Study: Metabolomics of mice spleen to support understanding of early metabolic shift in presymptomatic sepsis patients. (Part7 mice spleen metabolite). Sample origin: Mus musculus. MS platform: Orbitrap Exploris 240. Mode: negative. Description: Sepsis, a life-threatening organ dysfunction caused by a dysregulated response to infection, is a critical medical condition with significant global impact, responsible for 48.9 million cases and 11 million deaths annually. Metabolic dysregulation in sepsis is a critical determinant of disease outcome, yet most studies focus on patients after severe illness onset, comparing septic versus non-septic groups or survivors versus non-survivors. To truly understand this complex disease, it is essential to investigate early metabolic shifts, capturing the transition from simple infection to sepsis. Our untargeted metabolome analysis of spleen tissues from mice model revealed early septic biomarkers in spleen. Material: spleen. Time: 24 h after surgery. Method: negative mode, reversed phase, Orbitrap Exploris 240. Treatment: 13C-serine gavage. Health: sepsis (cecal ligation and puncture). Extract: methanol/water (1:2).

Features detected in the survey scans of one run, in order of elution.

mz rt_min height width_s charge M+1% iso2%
673.353 5.45 2.0e5 2 - - -
506.258 5.45 1.7e5 3 - - -
459.171 5.45 1.3e5 3 - - -
430.181 5.45 1.2e5 4 - - -
286.071 5.45 1.1e5 3 - - -
408.174 5.45 9.7e4 3 - - -
297.058 5.45 9.5e4 3 - - -
557.256 5.45 9.0e4 3 - - -
718.380 5.45 8.3e4 3 1 39 -
364.088 5.45 7.7e4 3 - - -
471.051 5.45 6.8e4 3 - - -
213.088 5.47 3.8e5 3 - - -
245.114 5.47 3.5e5 3 - - -
102.949 5.47 3.2e5 15 - - -
379.024 5.47 3.1e5 3 1 16 28
378.016 5.47 2.8e5 3 - - -
403.964 5.47 2.3e5 3 - - -
367.987 5.47 1.8e5 3 - - -
258.146 5.47 1.6e5 3 - - -
405.961 5.47 1.3e5 3 - - -
357.214 5.47 1.2e5 3 - - -
347.086 5.47 8.5e4 3 - - -
368.994 5.47 8.2e4 3 - - -
299.919 5.47 7.7e4 11 - - -
478.949 5.47 7.2e4 3 - - -
413.992 5.47 6.3e4 3 - - -
390.037 5.47 6.1e4 3 - - -
359.183 5.48 1.5e5 3 - - -
128.878 5.48 1.4e5 9 - - -
429.161 5.48 8.0e4 3 - - -
418.144 5.49 2.9e5 3 - - -
681.297 5.49 1.7e5 3 - - -
112.040 5.49 1.2e5 3 - - -
367.148 5.49 8.3e4 3 - - -
170.833 5.49 7.2e4 9 - - -
744.390 5.50 3.9e5 3 - - -
340.128 5.50 3.6e5 3 - - -
272.125 5.50 2.4e5 3 - - -
307.016 5.50 1.5e5 2 - - -
776.358 5.50 1.3e5 3 1 42 -
